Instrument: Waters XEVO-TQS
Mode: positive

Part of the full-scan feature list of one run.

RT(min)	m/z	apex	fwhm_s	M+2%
22.20	313.182	4.7e6	85	-
22.20	114.144	4.3e6	38	-
22.20	333.027	4.1e6	54	-
22.26	228.038	5.9e6	199	-
22.26	228.230	5.7e6	190	-
22.26	124.643	4.9e6	41	-
22.26	150.957	4.4e6	32	-
22.26	280.085	4.2e6	25	-
22.26	198.653	3.9e6	38	-
22.31	209.280	6.0e6	95	-
22.31	251.725	5.0e6	28	-
22.31	162.673	5.0e6	177	-
22.31	207.936	4.6e6	19	-
22.31	246.476	4.5e6	44	-
22.31	142.122	3.8e6	22	-
22.36	147.115	5.5e6	316	-
22.41	204.607	4.9e6	44	-
22.41	207.296	4.8e6	28	-
22.41	223.941	4.6e6	73	-
22.41	201.086	3.8e6	19	-
22.47	224.069	4.9e6	60	-
22.47	125.924	4.7e6	22	-
22.52	166.386	4.9e6	44	-
22.52	127.076	4.7e6	44	-
22.52	191.034	4.2e6	25	-
22.52	195.260	4.1e6	19	-
22.52	201.022	4.0e6	32	-
22.57	223.237	4.9e6	28	-
22.57	222.916	4.8e6	32	-
22.57	279.893	3.6e6	28	-
22.62	279.381	5.2e6	66	-
22.62	138.921	4.8e6	92	-
22.68	201.790	6.0e6	82	-
22.68	205.311	5.7e6	25	-
22.68	225.221	5.1e6	63	-
22.68	153.902	4.9e6	130	-
22.73	274.900	5.4e6	263	-
22.73	207.744	4.8e6	41	-
22.73	225.157	4.8e6	89	-
22.73	171.124	4.6e6	16	-
22.73	333.091	4.5e6	19	-
22.73	201.726	4.4e6	32	-
22.78	141.930	5.9e6	70	-
22.78	125.988	5.9e6	95	-
22.78	138.985	5.0e6	57	-
22.78	243.403	4.7e6	25	-
22.78	224.773	4.5e6	22	-
22.78	154.222	3.9e6	35	-
22.84	278.613	6.3e6	411	-
22.84	223.172	4.9e6	22	-
22.89	251.789	6.2e6	161	-
22.89	195.132	5.1e6	25	-
22.89	295.257	4.9e6	19	-
22.89	193.083	4.2e6	19	-
22.94	228.102	5.8e6	117	-
22.94	212.161	4.3e6	60	-
22.99	202.302	6.1e6	19	-
22.99	124.451	5.1e6	95	-
22.99	184.312	4.2e6	47	-
22.99	138.216	4.1e6	22	-
23.05	345.702	5.7e6	114	-
23.05	208.192	5.4e6	85	-
23.05	275.284	4.7e6	149	-
23.05	60.107	4.6e6	22	-
23.05	251.661	4.2e6	32	-
23.10	208.000	4.6e6	127	-
23.10	139.177	4.5e6	89	-
23.10	200.253	4.1e6	16	-
23.15	226.758	5.9e6	54	-
23.15	391.217	5.3e6	19	-
23.20	274.836	5.4e6	228	-
23.20	333.283	4.6e6	38	-
23.20	346.342	4.4e6	22	-
23.20	242.634	4.3e6	25	-
23.20	295.193	4.2e6	57	-
23.20	312.926	4.1e6	32	-
23.26	149.612	5.6e6	82	-
23.26	121.634	5.5e6	297	-
23.26	224.965	5.3e6	127	-
23.26	153.966	4.7e6	47	-
23.26	223.941	4.2e6	35	-
23.31	148.652	7.6e6	171	-
23.31	149.292	6.0e6	139	-
23.31	186.105	5.7e6	25	-
23.31	166.386	5.5e6	41	-
23.31	275.220	5.5e6	240	-
23.31	165.298	5.2e6	22	-
23.36	148.588	4.8e6	89	-
23.42	146.667	5.9e6	424	-
23.42	195.004	5.6e6	57	-
23.42	195.068	4.9e6	44	-
23.42	155.374	4.3e6	76	-
23.47	201.790	5.2e6	38	-
23.47	81.619	4.8e6	22	-
23.52	200.061	6.3e6	63	-
23.52	280.085	4.6e6	22	-
23.57	225.157	5.9e6	35	-
23.57	209.728	5.2e6	51	-
23.57	224.069	4.5e6	47	-
23.57	125.924	4.2e6	35	-
23.63	201.918	5.9e6	244	-
23.63	59.979	5.5e6	25	-
23.63	224.133	5.2e6	63	-
23.63	202.238	5.1e6	54	-
23.63	208.640	4.5e6	22	-
23.68	239.177	6.2e6	28	-
23.68	201.086	4.6e6	35	-
23.68	182.520	4.2e6	38	-
23.73	227.782	4.7e6	25	-
23.73	313.054	4.3e6	51	-
23.78	275.028	6.0e6	427	-
23.78	295.065	4.9e6	51	-
23.84	295.001	5.9e6	54	-
23.84	211.905	4.6e6	22	-
23.84	200.829	4.5e6	38	-
23.84	167.474	4.3e6	19	-
23.84	114.015	3.9e6	16	-
23.89	126.180	5.0e6	35	-
23.94	253.069	5.1e6	28	-
23.94	200.189	4.7e6	38	-
23.94	138.921	4.3e6	25	-
23.94	167.346	4.3e6	16	-
24.00	126.052	5.5e6	155	-
24.00	212.033	5.2e6	44	-
24.00	150.445	5.1e6	41	-
24.00	171.060	4.6e6	35	-
24.00	226.502	4.3e6	25	-
24.05	201.022	5.9e6	35	-
24.05	202.302	5.1e6	54	-
24.10	114.144	5.9e6	13	-
24.10	180.535	4.3e6	19	-
24.10	345.638	4.1e6	38	-
24.15	227.846	5.7e6	187	-
24.15	186.937	4.3e6	35	-
24.21	138.985	5.9e6	60	-
24.26	164.401	5.4e6	25	-
24.31	199.869	5.8e6	38	-
24.31	201.790	5.1e6	35	-
24.31	223.941	4.8e6	19	-
24.36	274.772	5.4e6	177	-
24.36	195.132	4.6e6	41	-
24.36	223.877	4.4e6	101	-
24.36	295.257	4.2e6	19	-
24.42	81.683	5.1e6	32	-
24.47	139.177	5.5e6	38	-
24.47	141.930	4.9e6	35	-
24.58	274.900	6.9e6	44	-
24.58	227.782	5.3e6	28	-
24.73	228.294	5.0e6	32	-
